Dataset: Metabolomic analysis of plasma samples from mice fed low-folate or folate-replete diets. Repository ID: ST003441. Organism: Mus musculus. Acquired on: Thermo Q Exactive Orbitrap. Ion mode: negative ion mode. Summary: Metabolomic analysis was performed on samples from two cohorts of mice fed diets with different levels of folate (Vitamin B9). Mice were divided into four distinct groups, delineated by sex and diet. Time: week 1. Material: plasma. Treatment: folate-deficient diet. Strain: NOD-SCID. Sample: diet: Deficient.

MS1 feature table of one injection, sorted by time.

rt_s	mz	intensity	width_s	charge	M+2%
340	257.925	9.7e4	48	-	-
340	290.181	8.2e4	15	-	-
340	155.947	7.8e4	15	-	-
340	113.061	5.9e4	12	-	-
341	258.921	3.3e5	195	-	-
341	214.833	3.0e5	204	-	-
341	336.899	2.9e5	22	-	-
341	290.983	1.8e5	17	-	-
341	206.047	1.5e5	54	-	-
341	426.931	1.3e5	14	-	-
341	444.941	1.2e5	15	-	-
341	291.090	1.1e5	15	-	-
341	258.080	9.0e4	14	-	-
341	466.308	8.8e4	24	-	-
342	131.085	1.3e5	17	-	-
342	191.020	1.0e5	53	-	-
342	230.053	9.9e4	8	-	-
342	157.051	9.5e4	96	-	-
342	342.136	6.5e4	17	-	-
342	86.025	6.3e4	9	-	-
342	197.958	5.6e4	22	-	-
343	272.973	4.0e5	17	-	-
343	289.986	2.5e5	17	-	-
343	89.001	2.3e5	16	-	-
343	192.002	2.3e5	14	-	-
343	825.739	2.1e5	85	-	-
343	347.957	2.0e5	19	-	-
343	341.176	7.2e4	17	-	-
343	888.572	6.5e4	63	-	-
343	203.869	5.7e4	70	-	-
343	223.010	4.8e4	9	-	-
344	193.072	3.6e5	17	-	-
344	261.079	3.1e5	15	-	-
344	89.015	2.9e5	7	-	-
344	232.925	2.7e5	40	-	-
344	826.407	2.6e5	12	-	-
344	136.101	2.6e5	14	-	-
344	283.164	2.0e5	14	-	-
344	226.969	1.8e5	15	-	-
344	177.958	1.4e5	14	-	-
344	237.005	1.3e5	14	-	-
344	187.029	1.3e5	15	-	-
344	168.082	1.2e5	182	-	-
344	130.127	6.9e4	14	-	-
344	262.990	5.5e4	14	-	-
345	221.801	3.4e5	29	-	-
345	114.024	3.1e5	14	-	-
345	225.796	2.2e5	41	-	-
345	116.935	2.1e5	342	-	-
345	330.943	1.4e5	15	-	-
345	292.767	1.1e5	16	-	-
345	166.058	9.6e4	14	-	-
345	174.955	7.8e4	42	-	-
345	148.991	6.1e4	9	-	-
347	365.968	1.5e5	12	-	-
347	925.716	9.8e4	15	-	-
347	179.956	9.3e4	16	-	-
347	337.899	7.9e4	17	-	-
347	107.050	7.8e4	21	-	-
347	174.988	7.1e4	9	-	-
347	242.102	5.6e4	14	-	-
348	188.049	2.4e5	15	-	-
348	211.009	1.2e5	17	-	-
348	280.903	9.3e4	52	-	-
348	122.968	8.3e4	9	-	-
348	193.998	6.0e4	9	-	-
349	71.014	1.8e5	19	-	-
349	186.973	1.7e5	15	-	-
349	826.739	1.6e5	15	-	-
349	360.124	1.0e5	16	-	-
349	223.040	1.0e5	15	-	-
349	133.032	1.0e5	19	-	-
349	172.018	9.2e4	14	-	-
350	89.018	2.1e5	20	-	-
350	89.017	2.1e5	19	-	-
350	186.976	1.9e5	16	-	-
350	187.112	1.5e5	9	-	-
350	200.062	1.5e5	15	-	-
350	91.040	8.4e4	8	-	-
350	248.974	8.2e4	61	-	-
350	290.991	7.9e4	15	-	-
350	259.921	7.6e4	28	-	-
350	117.056	7.3e4	23	-	-
351	187.053	3.7e5	12	-	-
351	198.865	1.1e5	73	-	-
351	227.794	7.2e4	5	-	-
352	243.018	2.0e5	15	-	-
352	873.610	7.5e4	19	-	-
353	207.830	1.3e5	94	-	-
353	155.108	6.2e4	109	-	-
355	89.048	2.4e5	5	-	-
355	73.030	2.0e5	20	-	-
355	296.763	5.6e4	27	-	-
356	184.098	6.8e4	14	-	-
356	133.087	5.6e4	166	-	-
357	183.103	4.9e4	58	-	-
357	186.115	4.3e4	16	-	-
357	83.025	3.8e4	4	-	-
358	247.063	8.9e4	9	-	-
358	200.105	8.0e4	19	-	-
